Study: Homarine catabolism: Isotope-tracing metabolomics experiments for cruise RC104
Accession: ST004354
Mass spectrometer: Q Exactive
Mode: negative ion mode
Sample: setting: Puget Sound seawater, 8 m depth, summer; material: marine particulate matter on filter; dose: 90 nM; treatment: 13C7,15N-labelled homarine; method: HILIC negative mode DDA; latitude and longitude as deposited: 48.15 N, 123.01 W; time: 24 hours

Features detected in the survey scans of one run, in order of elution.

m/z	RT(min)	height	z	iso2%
96.9761	12.44	6.8e4	-	-
186.0776	12.46	2.9e4	-	-
172.0618	12.46	1.7e4	-	-
133.0589	12.46	1.4e4	-	-
90.0084	12.48	2.1e4	-	-
131.0814	12.48	1.6e4	-	-
61.0034	12.48	1.4e4	-	-
119.0602	12.48	1.3e4	-	-
156.0557	12.48	1.2e4	-	-
212.2362	12.50	2.8e4	-	-
141.0002	12.52	7.4e4	-	-
135.9815	12.52	2.3e4	-	-
206.1622	12.52	1.4e4	-	-
111.0551	12.54	4.2e4	-	-
114.0184	12.54	3.1e4	-	-
94.9125	12.54	2.7e4	-	-
134.0712	12.54	2.3e4	-	-
100.0390	12.54	2.2e4	-	-
65.9972	12.57	2.5e4	-	-
110.0427	12.57	1.6e4	-	-
112.0391	12.57	1.6e4	-	-
203.9282	12.57	1.5e4	-	-
122.9840	12.57	1.5e4	-	-
95.9604	12.57	1.5e4	-	-
199.1695	12.57	1.4e4	-	-
245.9133	12.57	1.3e4	-	-
221.0657	12.57	1.3e4	-	-
136.9484	12.59	1.1e4	-	-
244.0587	12.61	8.0e4	-	-
66.0084	12.61	2.9e4	-	-
211.9114	12.61	2.8e4	-	-
136.0425	12.61	2.2e4	-	-
193.0709	12.61	2.1e4	-	-
76.9967	12.61	1.5e4	-	-
152.0455	12.61	1.5e4	-	-
165.0771	12.61	1.5e4	-	-
137.0457	12.61	1.3e4	-	-
164.0455	12.61	1.2e4	-	-
221.1539	12.63	1.5e4	-	-
182.0579	12.65	6.3e4	-	-
144.0556	12.65	2.4e4	-	-
120.0555	12.67	7.7e4	-	-
148.0505	12.67	7.0e4	-	-
131.0351	12.67	6.6e4	-	-
130.0398	12.67	6.3e4	-	-
134.0347	12.67	6.3e4	-	-
65.0132	12.67	5.7e4	-	-
121.0507	12.67	4.8e4	-	-
171.0666	12.67	4.3e4	-	-
78.9577	12.67	3.8e4	-	-
93.0081	12.67	2.9e4	-	-
146.0712	12.67	2.2e4	-	-
189.0773	12.67	2.2e4	-	-
133.0395	12.67	2.0e4	-	-
161.0822	12.67	1.8e4	-	-
166.0612	12.67	1.3e4	-	-
104.0241	12.67	1.3e4	-	-
274.9216	12.67	1.2e4	-	-
606.0736	12.67	1.2e4	-	-
210.0777	12.67	1.2e4	-	-
96.9761	12.69	5.8e4	-	-
121.0315	12.69	1.6e4	-	-
129.0181	12.69	1.3e4	-	-
107.0367	12.69	1.3e4	-	-
205.9600	12.69	1.2e4	-	-
665.2144	12.74	2.5e4	1	-
225.0887	12.74	1.3e4	-	-
137.0395	12.76	4.4e4	-	-
300.0486	12.76	1.8e4	-	-
123.0187	12.76	1.2e4	-	-
133.0261	12.78	2.5e4	-	-
160.9483	12.78	1.2e4	-	-
61.0168	12.80	8.3e4	-	-
270.0654	12.80	1.6e4	-	-
190.0725	12.80	1.5e4	-	-
89.0131	12.80	1.5e4	-	-
300.9236	12.80	1.1e4	-	-
109.0758	12.82	1.2e4	-	-
115.0055	12.82	1.2e4	-	-
172.0091	12.84	3.0e4	-	-
162.0662	12.84	2.8e4	-	-
160.0506	12.84	1.7e4	-	-
101.0231	12.86	3.7e4	-	-
211.9122	12.86	3.2e4	-	-
118.0214	12.86	1.6e4	-	-
61.0165	12.88	5.7e4	-	-
147.0287	12.90	6.9e4	-	-
211.2789	12.90	4.5e4	-	-
80.9733	12.90	1.5e4	-	-
212.0171	12.92	3.4e4	-	-
232.9236	12.92	1.6e4	-	-
415.1453	12.94	8.8e4	1	-
111.0187	12.94	3.0e4	-	-
92.9660	12.94	1.8e4	-	-
138.0297	12.94	1.5e4	-	-
174.9401	12.97	3.5e4	-	-
212.3627	12.97	1.3e4	-	-
145.0131	12.99	5.5e4	-	-
211.9114	12.99	4.2e4	-	-
150.9583	12.99	3.9e4	-	-
212.2363	12.99	3.3e4	-	-
235.1208	12.99	2.0e4	-	-
323.0282	12.99	1.8e4	-	-
239.1396	12.99	1.4e4	-	-
214.9330	13.01	3.6e4	-	-
61.1154	13.01	2.6e4	-	-
253.9022	13.01	2.3e4	-	-
827.2667	13.01	2.1e4	-	-
275.1248	13.01	1.9e4	-	-
61.0035	13.01	1.6e4	-	-
356.8937	13.01	1.5e4	-	-
316.9011	13.01	1.2e4	-	-
150.0298	13.03	1.9e4	-	-
146.0964	13.03	1.8e4	-	-
94.0033	13.03	1.3e4	-	-
139.0500	13.03	1.2e4	-	-
157.0106	13.03	1.2e4	-	-
150.0662	13.05	5.4e4	-	-
167.9962	13.05	5.1e4	-	-
122.0347	13.05	5.1e4	-	-
124.0504	13.05	4.7e4	-	-
107.0237	13.05	4.5e4	-	-
157.0509	13.05	4.4e4	-	-
118.0397	13.05	4.3e4	-	-
159.0665	13.05	3.3e4	-	-
108.0190	13.05	3.3e4	-	-
66.0084	13.05	3.0e4	-	-
149.0458	13.05	2.5e4	-	-
146.0348	13.05	1.5e4	-	-
245.9133	13.05	1.2e4	-	-
160.0618	13.05	1.1e4	-	-
121.0394	13.07	2.6e4	-	-
171.1381	13.07	1.6e4	-	-
338.8957	13.07	1.3e4	-	-
173.0459	13.07	1.2e4	-	-
257.9211	13.07	1.2e4	-	-
211.2791	13.09	4.9e4	-	-
177.0395	13.09	2.4e4	-	-
421.0750	13.09	1.9e4	-	-
127.0501	13.09	1.5e4	-	-
104.0240	13.09	1.3e4	-	-
98.0346	13.09	1.2e4	-	-
138.0297	13.09	1.2e4	-	-
164.0455	13.09	1.1e4	-	-
61.1149	13.11	8.8e4	-	-
141.0002	13.11	6.8e4	-	-
61.0364	13.11	1.8e4	-	-
88.0026	13.13	2.1e4	-	-
119.0239	13.13	1.7e4	-	-
100.0026	13.13	1.4e4	-	-
211.0664	13.13	1.4e4	-	-
203.9281	13.13	1.1e4	-	-
273.1565	13.17	1.5e4	-	-
230.9667	13.20	2.1e4	-	-
248.9728	13.20	1.6e4	-	-
212.1323	13.22	3.2e4	-	-
333.0589	13.22	2.7e4	-	-
87.0186	13.22	1.3e4	-	-
105.9881	13.24	1.4e4	-	-
295.8869	13.24	1.3e4	-	-
301.1626	13.26	1.9e4	-	-
71.0125	13.26	1.3e4	-	-
229.0114	13.26	1.2e4	-	-
256.8902	13.26	1.2e4	-	-
121.0282	13.28	6.3e4	-	-
265.9096	13.28	1.5e4	-	-
340.9160	13.28	1.2e4	-	-
131.0341	13.30	3.3e4	-	-
212.0255	13.30	2.2e4	-	-
211.7863	13.30	1.4e4	-	-
61.0040	13.30	1.2e4	-	-
264.9427	13.30	1.1e4	-	-
140.0106	13.33	3.8e4	-	-
259.1408	13.33	2.0e4	-	-
254.9123	13.33	1.9e4	-	-
257.9470	13.33	1.6e4	-	-
92.9742	13.33	1.3e4	-	-
61.0360	13.35	3.8e4	-	-
82.0046	13.35	2.7e4	-	-
212.1222	13.35	2.1e4	-	-
116.0190	13.35	2.1e4	-	-
68.0128	13.37	7.1e4	-	-
115.0024	13.37	3.9e4	-	-
108.0190	13.37	3.7e4	-	-
211.9116	13.37	3.4e4	-	-
65.9972	13.37	2.8e4	-	-
212.2383	13.37	2.7e4	-	-
116.0340	13.37	1.6e4	-	-
212.3615	13.37	1.4e4	-	-
212.1241	13.37	1.3e4	-	-
136.0504	13.39	8.8e4	-	-
105.0445	13.39	8.4e4	-	-
120.0554	13.39	7.3e4	-	-
131.0351	13.39	6.3e4	-	-
134.0347	13.39	6.0e4	-	-
122.0347	13.39	5.7e4	-	-
121.0507	13.39	5.6e4	-	-
150.0662	13.39	5.5e4	-	-
118.0398	13.39	5.4e4	-	-
110.0347	13.39	5.3e4	-	-
95.0237	13.39	4.1e4	-	-
171.0666	13.39	4.1e4	-	-
97.0393	13.39	4.0e4	-	-
121.0394	13.39	3.2e4	-	-
162.0662	13.39	3.2e4	-	-
147.0665	13.39	3.2e4	-	-
186.0776	13.39	3.1e4	-	-
96.0553	13.39	2.6e4	-	-
114.0184	13.39	2.5e4	-	-
119.0238	13.39	2.4e4	-	-
144.0556	13.39	2.4e4	-	-
198.0778	13.39	2.3e4	-	-
177.0772	13.39	2.2e4	-	-
173.0823	13.39	1.9e4	-	-
135.0551	13.39	1.9e4	-	-
160.0506	13.39	1.6e4	-	-
110.0428	13.39	1.6e4	-	-
112.0391	13.39	1.6e4	-	-
98.0346	13.39	1.5e4	-	-
127.0500	13.39	1.4e4	-	-
200.9530	13.39	1.1e4	-	-
130.0398	13.41	7.6e4	-	-
163.0615	13.41	5.7e4	-	-
133.0507	13.41	5.3e4	-	-
157.0509	13.41	4.6e4	-	-
149.9615	13.41	4.2e4	-	-
198.9553	13.41	3.8e4	-	-
143.1066	13.41	3.3e4	-	-
189.0772	13.41	2.5e4	-	-
146.0712	13.41	2.5e4	-	-
245.9133	13.41	2.4e4	-	-
187.0617	13.41	2.0e4	-	-
202.0726	13.41	1.9e4	-	-
133.0395	13.41	1.9e4	-	-
273.9247	13.41	1.8e4	-	-
190.0724	13.41	1.6e4	-	-
161.0452	13.41	1.6e4	-	-
174.0662	13.41	1.5e4	-	-
157.9968	13.41	1.2e4	-	-
89.0131	13.41	1.1e4	-	-
121.0282	13.43	6.8e4	-	-
322.9179	13.43	1.5e4	-	-
203.9282	13.43	1.5e4	-	-
216.0883	13.43	1.3e4	-	-
87.0438	13.45	4.6e4	-	-
212.1309	13.45	3.2e4	-	-
173.9766	13.45	3.1e4	-	-
173.0459	13.45	1.9e4	-	-
193.9722	13.45	1.8e4	-	-
280.9052	13.47	2.4e4	-	-
109.0758	13.47	1.3e4	-	-
141.0002	13.50	7.0e4	-	-
141.9652	13.50	2.4e4	-	-
288.9577	13.50	1.5e4	-	-
172.0618	13.52	1.6e4	-	-
150.9583	13.54	4.2e4	-	-
136.0231	13.54	2.1e4	-	-
118.0034	13.54	1.6e4	-	-
194.9692	13.54	1.6e4	-	-
100.0026	13.54	1.3e4	-	-
114.9004	13.54	1.2e4	-	-
212.1237	13.56	1.8e4	-	-
340.9160	13.56	1.7e4	-	-
129.0545	13.56	1.6e4	-	-
256.9462	13.58	4.0e4	-	-
264.9426	13.58	1.6e4	-	-
203.9282	13.58	1.3e4	-	-
61.0055	13.58	1.2e4	-	-
208.9491	13.60	3.4e4	-	-
142.9619	13.60	2.7e4	-	-
274.9215	13.60	1.8e4	-	-
275.9080	13.60	1.6e4	-	-
275.8907	13.60	1.3e4	-	-
192.9716	13.62	4.6e4	-	-
238.9481	13.62	3.4e4	1	-
133.9435	13.62	1.2e4	-	-
211.0664	13.62	1.1e4	-	-
137.0264	13.64	7.8e4	-	-
191.9747	13.64	3.9e4	-	-
115.0024	13.64	3.8e4	-	-
160.9483	13.64	1.3e4	-	-
212.1220	13.66	1.4e4	-	-
503.1613	13.68	1.8e4	-	-
117.0908	13.68	1.8e4	-	-
200.9527	13.68	1.5e4	-	-
295.8869	13.68	1.4e4	-	-
131.0351	13.70	5.7e4	-	-
98.0234	13.70	4.4e4	-	-
63.9912	13.70	1.6e4	-	-
107.0367	13.70	1.6e4	-	-
136.8618	13.70	1.6e4	-	-
157.0106	13.70	1.4e4	-	-
290.9219	13.70	1.2e4	-	-
212.0271	13.70	1.2e4	-	-
211.2782	13.73	4.1e4	-	-
108.0554	13.73	2.8e4	-	-
61.0167	13.75	8.6e4	-	-
144.9743	13.75	3.4e4	-	-
265.9094	13.75	1.6e4	-	-
101.0343	13.77	1.7e4	-	-
198.0777	13.77	1.6e4	-	-
241.0113	13.79	1.6e4	-	-
116.0241	13.81	2.5e4	-	-
150.0298	13.81	1.6e4	-	-
61.0019	13.81	1.4e4	-	-
132.0290	13.81	1.4e4	-	-
65.0132	13.83	8.9e4	-	-
136.0504	13.83	8.7e4	-	-
82.0284	13.83	8.4e4	-	-
148.0505	13.83	8.3e4	-	-
68.0128	13.83	7.7e4	-	-
122.0347	13.83	6.4e4	-	-
124.0503	13.83	6.1e4	-	-
163.0614	13.83	5.2e4	-	-
107.0237	13.83	5.1e4	-	-
86.0234	13.83	5.1e4	-	-
99.0186	13.83	4.8e4	-	-
111.0550	13.83	4.5e4	-	-
108.0190	13.83	3.9e4	-	-
175.0616	13.83	3.7e4	-	-
138.0661	13.83	3.6e4	-	-
111.0187	13.83	3.5e4	-	-
66.0084	13.83	3.4e4	-	-
93.0080	13.83	3.4e4	-	-
125.0343	13.83	3.2e4	-	-
90.0084	13.83	2.5e4	-	-
113.0343	13.83	2.3e4	-	-
94.0285	13.83	2.3e4	-	-
160.0505	13.83	2.3e4	-	-
173.0459	13.83	2.3e4	-	-
134.0711	13.83	2.2e4	-	-
161.0454	13.83	2.1e4	-	-
123.0186	13.83	2.1e4	-	-
139.0501	13.83	2.0e4	-	-
146.0348	13.83	1.9e4	-	-
152.0454	13.83	1.9e4	-	-
76.9867	13.83	1.8e4	-	-
140.0454	13.83	1.6e4	-	-
164.0455	13.83	1.5e4	-	-
160.9532	13.83	1.5e4	-	-
84.0191	13.83	1.4e4	-	-
211.7864	13.83	1.4e4	-	-
166.0611	13.83	1.4e4	-	-
138.9132	13.85	1.5e4	-	-
399.8528	13.85	1.2e4	-	-
94.9629	13.87	4.8e4	-	-
274.9089	13.87	1.7e4	-	-
304.8859	13.87	1.5e4	-	-
100.0026	13.87	1.4e4	-	-
114.9850	13.87	1.4e4	-	-
156.9420	13.90	8.6e4	-	-
131.0350	13.90	2.9e4	-	-
212.0190	13.92	2.5e4	-	-
199.1694	13.92	1.4e4	-	-
206.1622	13.92	1.3e4	-	-
61.0168	13.94	8.5e4	-	-
61.0168	13.94	8.1e4	-	-
211.9117	13.94	4.9e4	-	-
211.2788	13.94	4.8e4	-	-
106.9423	13.94	3.2e4	-	-
172.9569	13.94	2.5e4	-	-
164.9383	13.96	2.9e4	-	-
262.9011	13.96	1.6e4	-	-
264.9426	13.96	1.4e4	-	-
199.9562	13.98	1.4e4	-	-
188.9535	14.00	4.5e4	-	-
222.9292	14.00	3.4e4	-	-
174.9734	14.00	2.7e4	-	-
241.9227	14.00	2.1e4	-	-
122.9663	14.00	1.8e4	-	-
298.9030	14.00	1.5e4	-	-
340.9159	14.00	1.3e4	-	-
207.9523	14.02	3.1e4	-	-
156.9383	14.02	1.9e4	-	-
272.9239	14.04	5.0e4	1	-
258.9438	14.04	1.7e4	-	-
324.8823	14.04	1.4e4	-	-
338.8955	14.04	1.3e4	-	-
190.9178	14.07	3.2e4	-	-
296.8974	14.07	1.7e4	-	-
254.9123	14.09	2.1e4	-	-
154.0862	14.09	1.6e4	-	-
221.1539	14.09	1.6e4	-	-
356.8936	14.09	1.5e4	-	-
94.9916	14.11	3.9e4	-	-
228.0693	14.11	1.9e4	-	-
203.9281	14.11	1.6e4	-	-
148.0505	14.13	8.2e4	-	-
82.0285	14.13	7.9e4	-	-
136.0504	14.13	7.4e4	-	-
95.0237	14.13	5.9e4	-	-
101.0594	14.13	5.8e4	-	-
68.0128	14.13	5.7e4	-	-
131.0350	14.13	4.8e4	-	-
124.0503	14.13	4.6e4	-	-
159.0666	14.13	4.2e4	-	-
108.0190	14.13	3.2e4	-	-
90.0084	14.13	2.9e4	-	-
144.0555	14.13	2.6e4	-	-
137.0344	14.13	2.5e4	-	-
